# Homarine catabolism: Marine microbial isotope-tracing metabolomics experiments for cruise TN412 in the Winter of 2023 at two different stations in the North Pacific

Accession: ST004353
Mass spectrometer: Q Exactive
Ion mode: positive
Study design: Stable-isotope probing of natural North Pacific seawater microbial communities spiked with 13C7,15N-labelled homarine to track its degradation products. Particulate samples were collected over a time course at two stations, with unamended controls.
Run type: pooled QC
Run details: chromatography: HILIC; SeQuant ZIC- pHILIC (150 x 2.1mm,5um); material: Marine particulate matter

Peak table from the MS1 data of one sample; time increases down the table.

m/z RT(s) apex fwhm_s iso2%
258.054 125 3.5e4 6 -
70.066 126 1.5e5 81 -
117.091 126 1.2e5 7 -
112.175 126 6.3e4 16 -
112.062 126 5.9e4 6 -
297.042 126 3.7e4 6 -
266.160 126 1.8e5 6 -
340.259 126 1.6e5 15 -
231.171 126 1.0e5 11 -
454.347 126 6.2e4 17 -
147.959 126 4.7e4 8 -
117.102 126 4.6e4 17 -
360.324 126 4.0e4 6 -
142.123 126 3.4e4 6 -
104.009 126 3.0e4 5 -
151.097 128 1.8e5 6 -
174.113 128 1.3e5 7 -
239.087 128 6.4e4 6 -
107.071 128 6.0e4 8 -
436.343 128 5.6e4 17 -
275.233 128 5.2e4 8 -
176.128 128 4.0e4 7 -
154.086 128 3.2e4 8 -
265.155 128 3.1e4 16 -
130.087 128 2.1e5 8 -
230.175 128 5.9e4 6 -
228.232 128 4.3e4 52 -
338.056 128 3.9e4 8 -
294.952 129 2.1e5 291 -
453.344 129 2.0e5 21 -
138.092 129 1.3e5 9 -
341.263 129 3.4e4 6 -
124.076 130 5.6e4 16 -
344.207 130 5.0e4 7 -
111.081 130 3.2e4 12 -
396.275 131 6.8e4 14 -
122.097 131 4.6e4 19 -
386.202 131 4.2e4 7 -
199.181 131 3.2e4 28 -
636.794 131 3.1e4 6 -
75.056 132 1.3e5 9 -
330.191 132 1.2e5 12 -
181.026 132 5.4e4 5 -
216.991 132 3.6e4 4 -
246.170 132 3.4e4 12 -
156.102 132 3.3e4 29 -
307.115 133 2.6e5 9 -
86.097 133 9.7e4 47 -
129.103 133 8.3e4 10 -
352.197 133 6.2e4 7 -
228.171 133 6.2e4 8 -
233.150 134 3.1e5 7 -
285.133 134 6.5e4 10 -
300.165 134 5.1e4 6 -
105.045 134 4.6e4 24 -
356.192 135 2.4e5 6 -
94.546 135 9.8e4 25 -
73.533 135 5.7e4 8 -
351.217 135 5.2e4 15 -
329.121 135 5.0e4 5 -
384.403 135 4.1e4 48 -
306.264 135 4.1e4 4 -
105.070 135 3.8e4 14 -
110.061 136 2.4e5 6 -
96.081 136 1.3e5 16 -
116.017 136 5.1e4 5 -
112.051 136 4.9e4 6 -
144.102 136 4.8e4 9 -
258.054 136 4.6e4 18 -
167.107 136 4.4e4 9 -
84.081 136 4.3e4 18 -
392.288 136 4.1e4 7 -
347.185 136 3.3e4 9 -
229.107 137 2.0e5 5 -
292.176 137 1.9e5 5 -
342.176 137 9.9e4 4 -
269.100 137 7.0e4 5 -
120.081 137 6.7e4 7 -
222.124 137 6.1e4 4 -
123.081 137 4.7e4 8 -
216.160 137 4.6e4 4 -
183.102 137 4.3e4 6 -
230.140 137 3.7e4 39 -
355.934 137 3.1e4 6 -
89.060 138 2.6e5 5 -
196.155 138 2.5e5 4 -
312.166 138 1.4e5 4 -
261.121 138 1.3e5 5 -
455.241 138 1.2e5 5 -
237.123 138 1.1e5 4 -
450.285 138 1.1e5 6 -
211.097 138 1.0e5 4 -
478.316 138 9.1e4 5 -
116.071 138 7.7e4 11 -
295.165 138 5.7e4 5 -
210.113 138 5.4e4 7 -
169.086 138 5.0e4 8 -
186.113 138 4.8e4 12 -
188.128 138 4.7e4 6 -
217.155 138 4.3e4 5 -
229.155 138 3.9e4 5 -
405.200 138 3.9e4 15 -
227.139 138 3.8e4 5 -
91.042 138 3.2e4 29 -
160.097 138 3.0e4 27 -
85.077 139 2.5e5 4 -
84.056 139 2.5e5 4 -
125.082 139 2.5e5 4 -
137.082 139 2.4e5 3 -
86.061 139 2.2e5 19 -
113.071 139 1.8e5 4 -
136.087 139 1.7e5 6 -
117.066 139 1.5e5 6 -
87.056 139 1.5e5 4 -
126.066 139 1.5e5 4 -
127.087 139 1.4e5 4 -
103.087 139 1.4e5 5 -
433.259 139 1.2e5 5 -
165.114 139 1.2e5 6 -
138.066 139 1.1e5 5 -
89.072 139 1.1e5 5 -
192.123 139 1.1e5 8 -
203.139 139 1.0e5 8 -
111.056 139 9.1e4 6 -
178.086 139 8.1e4 5 -
358.208 139 6.0e4 4 -
225.134 139 5.6e4 7 -
204.123 139 5.3e4 9 -
103.051 139 5.0e4 11 -
233.113 139 4.6e4 6 -
111.044 139 4.3e4 7 -
157.097 139 3.9e4 9 -
96.056 139 3.9e4 10 -
257.100 139 2.6e5 4 -
235.118 139 2.0e5 5 -
252.144 139 2.0e5 5 -
173.082 139 1.9e5 4 -
142.086 139 1.9e5 5 -
298.150 139 1.2e5 5 -
402.212 139 8.2e4 5 -
155.070 139 5.7e4 5 -
228.123 139 5.2e4 9 -
128.071 139 3.2e4 7 -
174.113 140 1.1e5 9 -
166.065 140 6.0e4 37 -
227.938 140 3.8e4 32 -
89.080 140 3.2e4 16 -
294.906 140 3.0e4 16 -
298.097 141 7.1e4 17 -
139.018 141 5.7e4 13 -
163.033 141 4.7e4 24 -
125.071 142 2.1e5 16 -
193.095 142 6.5e4 39 -
159.031 142 3.9e4 15 -
329.280 142 3.6e4 34 -
139.050 142 3.0e4 5 -
99.045 143 1.1e5 11 -
75.056 143 1.0e5 7 -
62.061 143 7.6e4 18 -
165.068 143 4.9e4 10 -
315.301 143 4.3e4 18 -
266.160 143 3.8e4 14 -
202.922 143 3.7e4 25 -
164.921 143 3.0e4 10 -
312.202 144 5.6e4 8 -
124.004 144 5.4e4 31 -
84.012 144 3.8e4 38 -
249.133 145 2.0e5 10 -
289.126 145 1.4e5 10 -
252.916 145 3.4e4 20 -
125.038 146 2.0e5 58 -
122.970 146 4.9e4 30 -
123.007 146 4.5e4 48 -
340.268 147 3.3e4 16 -
225.207 148 1.3e5 38 -
141.114 148 3.6e4 32 -
73.533 149 4.4e4 27 -
676.811 149 3.7e4 7 -
530.815 149 3.1e4 19 -
94.546 150 1.0e5 37 -
239.149 150 3.1e4 5 -
100.025 151 7.3e4 29 -
112.421 151 4.0e4 13 -
152.047 153 3.0e4 36 -
260.113 154 6.4e4 30 -
216.095 154 4.0e4 75 -
143.049 154 3.6e4 18 -
188.027 154 3.4e4 26 -
112.051 155 5.1e4 19 -
79.022 156 2.0e5 12 -
199.170 156 3.5e4 23 -
592.829 156 3.2e4 26 -
62.061 157 9.0e4 20 -
166.046 159 5.6e4 45 -
165.114 160 3.2e5 5 -
128.082 160 3.2e5 6 -
166.098 160 3.1e5 4 -
111.092 160 2.9e5 4 -
138.066 160 2.9e5 4 -
125.071 160 2.8e5 4 -
207.124 160 2.7e5 13 -
87.056 160 2.7e5 4 -
89.072 160 2.6e5 4 -
175.098 160 2.6e5 4 -
103.087 160 2.4e5 4 -
75.056 160 2.3e5 28 -
127.087 160 2.3e5 6 -
114.066 160 2.1e5 5 -
232.120 160 2.0e5 4 -
81.045 160 1.9e5 8 -
138.103 160 1.7e5 5 -
109.076 160 1.7e5 4 -
192.124 160 1.6e5 5 -
111.056 160 1.6e5 4 -
99.092 160 1.4e5 4 -
100.051 160 1.4e5 4 -
195.088 160 1.4e5 6 -
233.114 160 1.2e5 5 -
236.114 160 1.0e5 4 -
100.040 160 8.7e4 5 -
60.045 160 8.4e4 40 -
69.045 160 7.9e4 6 -
157.097 160 7.8e4 4 -
141.102 160 7.0e4 6 -
159.113 160 6.2e4 9 -
103.051 160 5.8e4 5 -
107.061 160 5.8e4 8 -
111.067 160 5.3e4 7 -
72.045 160 5.0e4 14 -
68.050 160 3.8e4 11 -
239.149 160 3.7e4 27 -
112.421 160 3.2e4 9 -
338.182 160 3.2e4 5 -
196.126 160 3.1e4 10 -
215.164 161 3.3e4 42 -
218.211 161 3.0e4 5 -
91.051 162 5.0e4 17 -
226.180 162 3.8e4 39 -
105.045 163 4.6e4 20 -
392.288 163 3.2e4 44 -
112.051 164 4.1e4 13 -
110.072 165 1.2e5 5 -
122.097 165 3.4e4 29 -
83.038 167 3.4e4 30 -
124.097 169 3.6e4 17 -
129.052 170 4.1e4 17 -
164.136 170 3.3e4 17 -
314.903 171 3.7e4 12 -
96.081 172 9.0e4 18 -
112.421 172 4.7e4 24 -
213.093 172 3.0e4 76 -
171.138 172 3.0e4 10 -
144.982 172 2.4e5 83 -
146.980 172 1.2e5 73 -
111.805 172 4.7e4 21 -
195.088 172 3.4e4 9 -
97.040 173 1.1e5 13 -
150.027 174 3.0e4 12 -
120.056 175 3.0e4 8 -
353.936 176 1.1e5 74 -
112.062 176 6.6e4 14 -
104.009 177 3.4e4 15 -
112.175 178 3.9e4 16 -
124.004 179 3.8e4 17 -
88.051 179 3.1e4 47 -
69.045 180 9.0e4 10 -
94.546 180 8.8e4 16 -
153.139 180 4.7e4 46 -
199.169 180 3.8e4 43 -
159.030 181 3.9e4 98 -
95.050 182 6.6e4 5 -
243.055 183 4.4e4 35 -
400.916 183 4.4e4 60 -
171.138 183 3.0e4 15 -
241.059 183 8.5e4 187 -
212.074 183 5.5e4 13 -
355.934 183 5.3e4 35 -
203.089 183 3.9e4 23 -
188.128 183 3.7e4 34 -
219.048 183 3.0e4 12 -
103.051 184 3.8e4 27 -
187.144 184 3.5e4 19 -
152.047 184 3.3e4 29 -
275.914 186 3.7e4 49 -
181.107 187 7.8e4 20 -
112.051 188 4.0e4 9 -
142.123 188 3.3e4 30 -
235.118 189 5.1e4 17 -
170.118 189 4.6e4 32 -
105.045 189 4.6e4 24 -
106.066 189 3.6e4 39 -
508.847 190 3.8e4 31 -
738.811 190 3.1e4 35 -
252.144 191 4.4e4 16 -
257.100 191 4.3e4 18 -
217.107 192 1.2e5 23 -
173.081 192 5.8e4 16 -
420.146 192 3.6e4 26 -
150.027 192 3.0e4 11 -
94.546 193 8.6e4 17 -
258.054 194 3.6e4 42 -
112.076 194 1.0e5 17 -
216.095 194 3.9e4 30 -
428.276 194 3.7e4 12 -
147.959 194 3.4e4 19 -
165.068 195 3.9e4 60 -
318.028 195 3.8e4 96 -
112.175 196 5.7e4 7 -
112.051 196 4.9e4 7 -
171.138 196 3.0e4 12 -
112.421 197 4.3e4 11 -
105.045 197 3.9e4 9 -
149.117 197 3.6e4 68 -
492.324 197 3.0e4 17 -
256.166 198 4.3e4 36 -
112.200 198 3.3e4 54 -
103.051 198 3.3e4 6 -
67.055 199 7.3e4 153 -
122.970 200 3.0e4 19 -
233.112 201 3.9e4 45 -
123.007 201 3.4e4 52 -
231.251 201 3.3e4 13 -
202.922 201 3.1e4 8 -
592.829 202 3.6e4 17 -
215.164 202 3.1e4 49 -
95.050 203 5.7e4 26 -
610.866 203 3.9e4 31 -
314.903 203 3.2e4 26 -
199.181 203 3.1e4 49 -
99.092 203 3.0e4 26 -
113.110 204 2.2e5 67 -
100.040 204 3.5e4 34 -
365.207 204 3.1e4 15 -
239.149 204 3.1e4 28 -
230.248 205 1.5e5 81 -
492.324 205 3.6e4 21 -
65.027 205 2.9e4 38 -
102.034 205 3.4e4 16 -
61.040 206 2.7e5 193 -
124.004 208 3.9e4 60 -
188.027 208 3.4e4 11 -
73.533 209 3.6e4 6 -
392.288 210 4.1e4 33 -
94.546 211 9.7e4 12 -
267.144 212 2.6e5 17 -
99.045 212 6.9e4 22 -
289.126 212 5.3e4 17 -
217.089 212 5.0e4 43 -
230.140 212 3.2e4 29 -
249.133 213 1.1e5 14 -
161.096 213 7.6e4 26 -
112.051 213 3.7e4 10 -
233.150 213 3.6e4 39 -
106.087 214 2.1e5 20 -
340.349 214 4.1e4 11 -
199.169 214 3.3e4 46 -
157.097 214 3.3e4 51 -
156.063 215 7.2e4 14 -
420.146 216 3.9e4 13 -
150.113 217 3.2e5 16 -
116.071 217 1.5e5 39 -
203.139 217 5.7e4 35 -
163.076 217 3.0e4 27 -
112.421 218 4.6e4 12 -
105.045 218 3.9e4 26 -
212.074 219 5.3e4 7 -
97.089 221 5.1e4 68 -
229.155 221 4.1e4 6 -
103.051 221 3.1e4 19 -
112.201 222 3.4e4 7 -
81.045 223 9.5e4 17 -
91.042 224 3.6e4 54 -
112.050 225 4.3e4 13 -
160.097 226 6.5e4 27 -
102.067 226 3.0e4 44 -
338.056 227 4.6e4 23 -
128.071 227 3.8e4 42 -
112.051 228 6.4e4 7 -
152.047 228 3.2e4 65 -
392.288 228 4.5e4 12 -
155.034 228 4.3e4 39 -
178.072 228 4.0e4 16 -
317.192 228 3.1e4 26 -
95.050 229 5.1e4 8 -
365.207 229 3.8e4 22 -
91.051 229 3.8e4 85 -
116.017 229 3.0e4 6 -
227.222 229 3.0e4 18 -
124.042 231 1.0e5 12 -
94.546 231 6.7e4 6 -
239.149 232 3.0e4 16 -
136.062 234 1.9e5 28 -
354.099 235 4.2e4 43 -
124.044 235 4.2e4 17 -
100.040 235 3.9e4 8 -
163.075 236 3.0e4 19 -
158.081 237 3.2e4 51 -
87.056 238 2.8e5 4 -
122.071 238 2.5e5 4 -
125.082 238 2.4e5 4 -
